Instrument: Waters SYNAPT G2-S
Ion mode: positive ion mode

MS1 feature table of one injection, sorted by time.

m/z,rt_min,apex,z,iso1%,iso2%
295.187,9.76,2.3e3,-,-,-
561.395,9.76,1.3e3,1,38,-
600.468,9.76,8.4e2,-,-,-
251.236,9.76,7.1e2,-,-,-
207.174,9.76,4.0e2,-,-,-
453.346,9.76,3.8e2,-,-,-
185.115,9.76,3.8e2,-,-,-
109.101,9.76,3.6e2,-,-,-
177.164,9.78,1.5e3,-,-,-
279.231,9.78,1.2e3,-,-,-
319.224,9.78,1.1e3,-,-,-
556.441,9.78,1.1e3,1,35,-
635.434,9.78,1.0e3,-,-,-
195.174,9.78,1.0e3,-,-,-
651.406,9.78,9.0e2,-,-,-
679.455,9.78,5.8e2,-,-,-
685.883,9.78,5.2e2,-,-,-
429.239,9.78,4.8e2,-,-,-
236.168,9.78,4.6e2,-,-,-
801.694,9.78,3.5e2,-,-,-
123.117,9.78,3.1e2,-,-,-
586.452,9.80,2.0e3,-,-,-
591.408,9.80,1.7e3,-,-,-
400.414,9.80,1.1e3,-,-,-
630.478,9.80,9.9e2,-,-,-
831.486,9.80,8.4e2,-,-,-
810.556,9.80,8.2e2,-,-,-
481.182,9.80,5.3e2,-,-,-
542.425,9.81,2.4e3,-,-,-
563.355,9.81,1.8e3,1,46,23
787.459,9.81,1.8e3,1,40,-
547.382,9.81,1.8e3,-,-,-
766.530,9.81,1.8e3,1,47,-
607.380,9.81,1.3e3,1,47,-
550.431,9.81,8.3e2,-,-,-
517.370,9.81,7.1e2,-,-,-
569.427,9.81,6.0e2,-,-,-
533.344,9.81,4.9e2,-,-,-
305.247,9.81,3.8e2,-,-,-
237.221,9.81,3.7e2,-,-,-
751.516,9.81,3.6e2,-,-,-
743.432,9.83,3.0e3,1,47,-
228.232,9.83,2.5e3,-,-,-
449.370,9.83,2.3e3,-,-,-
771.482,9.83,1.6e3,2,48,-
519.328,9.83,1.1e3,-,-,-
227.200,9.83,8.7e2,-,-,-
705.477,9.83,8.7e2,1,60,-
512.415,9.83,5.9e2,-,-,-
473.343,9.83,5.3e2,-,-,-
385.179,9.83,4.4e2,-,-,-
636.395,9.83,3.9e2,-,-,-
727.455,9.85,3.0e3,2,48,-
459.329,9.85,1.6e3,-,-,-
661.451,9.85,1.6e3,-,-,-
415.303,9.85,1.4e3,-,-,-
773.953,9.85,1.3e3,2,66,-
781.939,9.85,9.4e2,2,78,-
784.416,9.85,7.2e2,2,111,-
475.305,9.85,6.9e2,-,-,-
795.967,9.85,6.8e2,-,-,-
299.198,9.85,5.3e2,-,-,-
369.124,9.85,4.6e2,-,-,-
431.276,9.85,4.5e2,-,-,-
617.424,9.87,2.7e3,1,34,-
173.132,9.87,2.0e3,-,-,-
371.276,9.87,1.8e3,-,-,-
737.913,9.87,1.8e3,2,83,-
321.240,9.87,1.7e3,-,-,-
740.391,9.87,1.7e3,2,80,-
265.252,9.87,1.6e3,-,-,-
762.402,9.87,1.5e3,2,77,-
751.937,9.87,1.5e3,2,84,-
343.224,9.87,1.5e3,-,-,-
759.927,9.87,1.3e3,2,88,-
749.461,9.87,1.3e3,2,96,-
732.405,9.87,1.0e3,2,90,-
281.247,9.87,9.6e2,-,-,-
754.417,9.87,8.4e2,2,79,-
205.195,9.87,8.3e2,-,-,-
770.892,9.87,5.4e2,-,-,-
159.117,9.87,4.6e2,-,-,-
723.463,9.87,4.4e2,-,-,-
175.148,9.87,3.2e2,-,-,-
707.912,9.89,2.5e3,2,89,-
718.378,9.89,2.1e3,2,67,-
729.925,9.89,2.1e3,2,88,-
715.899,9.89,1.9e3,2,95,-
705.436,9.89,1.9e3,2,95,-
683.924,9.89,1.6e3,-,-,-
710.389,9.89,1.2e3,2,89,-
574.431,9.89,1.0e3,-,-,-
726.365,9.89,8.6e2,-,-,-
707.490,9.89,6.2e2,-,-,-
247.205,9.89,5.6e2,-,-,-
675.417,9.89,5.3e2,-,-,-
253.252,9.89,4.8e2,-,-,-
658.359,9.89,4.1e2,-,-,-
667.407,9.89,3.9e2,-,-,-
663.885,9.91,2.9e3,2,81,-
685.898,9.91,2.8e3,2,80,-
661.410,9.91,2.2e3,2,70,-
693.887,9.91,2.1e3,2,73,-
674.350,9.91,1.8e3,2,81,-
696.363,9.91,1.6e3,2,104,-
688.376,9.91,1.5e3,-,-,-
291.230,9.91,8.7e2,-,-,-
704.352,9.91,8.7e2,2,106,-
225.221,9.91,8.2e2,-,-,-
702.535,9.91,5.7e2,-,-,-
477.186,9.91,5.5e2,-,-,-
359.206,9.91,5.4e2,-,-,-
133.086,9.91,4.8e2,-,-,-
697.432,9.91,4.4e2,-,-,-
105.070,9.91,4.3e2,-,-,-
699.908,9.91,4.3e2,-,-,-
458.346,9.92,2.9e3,1,26,-
435.249,9.92,2.5e3,-,-,-
671.874,9.92,2.1e3,2,69,-
641.873,9.92,2.0e3,2,90,-
391.223,9.92,1.9e3,-,-,-
652.336,9.92,1.5e3,2,69,-
649.860,9.92,1.5e3,2,84,-
666.363,9.92,1.2e3,2,70,-
530.402,9.92,1.2e3,-,-,-
639.898,9.92,1.1e3,-,-,-
221.154,9.92,1.1e3,-,-,-
397.294,9.92,1.1e3,-,-,-
486.377,9.92,9.3e2,-,-,-
644.347,9.92,9.0e2,2,83,-
682.337,9.92,7.3e2,-,-,-
315.179,9.92,6.7e2,-,-,-
109.515,9.92,3.9e2,-,-,-
679.412,9.92,3.3e2,-,-,-
331.224,9.94,1.9e3,-,-,-
619.859,9.94,1.6e3,2,70,-
663.462,9.94,1.3e3,1,40,-
479.187,9.94,1.1e3,1,34,-
630.326,9.94,1.1e3,2,69,-
658.509,9.94,1.1e3,1,46,-
627.847,9.94,1.0e3,2,77,-
617.383,9.94,9.9e2,2,96,-
679.438,9.94,9.7e2,-,-,-
622.335,9.94,8.0e2,2,65,-
271.153,9.94,7.8e2,-,-,-
401.171,9.94,6.5e2,-,-,-
385.197,9.94,6.2e2,-,-,-
223.206,9.94,6.0e2,-,-,-
631.391,9.94,5.8e2,-,-,-
247.241,9.94,5.4e2,-,-,-
551.434,9.94,4.9e2,-,-,-
241.198,9.94,4.7e2,-,-,-
614.483,9.96,2.5e3,1,36,-
597.846,9.96,1.1e3,2,75,-
636.409,9.96,6.7e2,-,-,-
608.312,9.96,6.5e2,-,-,-
606.336,9.96,5.5e2,-,-,-
241.215,9.96,5.0e2,-,-,-
619.438,9.98,2.7e3,1,35,-
635.411,9.98,1.6e3,1,39,-
191.179,9.98,1.6e3,-,-,-
209.190,9.98,1.4e3,-,-,-
455.347,9.98,5.6e2,-,-,-
282.279,9.98,4.9e2,-,-,-
570.457,9.99,2.6e3,1,34,-
575.412,9.99,2.5e3,1,33,-
666.347,9.99,4.5e2,-,-,-
128.961,9.99,3.9e2,-,-,-
591.386,10.02,1.8e3,1,39,-
553.429,10.02,6.6e2,-,-,-
243.174,10.02,5.4e2,-,-,-
765.532,10.02,4.3e2,-,-,-
184.003,10.04,1.3e3,-,-,-
509.404,10.04,7.8e2,-,-,-
415.187,10.04,7.8e2,-,-,-
399.213,10.04,6.8e2,-,-,-
281.099,10.04,5.1e2,-,-,-
760.579,10.04,4.0e2,-,-,-
155.974,10.04,3.2e2,-,-,-
526.430,10.05,2.7e3,1,31,-
547.360,10.05,2.4e3,1,32,-
382.254,10.05,5.8e2,-,-,-
885.452,10.05,4.7e2,-,-,-
396.203,10.05,4.6e2,-,-,-
401.149,10.05,4.0e2,-,-,-
781.509,10.05,3.9e2,-,-,-
109.102,10.05,3.9e2,-,-,-
559.823,10.05,3.9e2,-,-,-
721.506,10.07,7.0e2,-,-,-
650.413,10.07,6.8e2,-,-,-
724.439,10.07,4.3e2,-,-,-
653.413,10.07,3.9e2,-,-,-
357.240,10.09,2.9e3,1,27,-
313.214,10.09,2.8e3,1,18,-
737.483,10.09,7.0e2,-,-,-
315.229,10.09,7.0e2,-,-,-
560.413,10.09,6.4e2,-,-,-
716.551,10.09,6.0e2,-,-,-
453.342,10.09,5.4e2,-,-,-
604.436,10.09,4.3e2,-,-,-
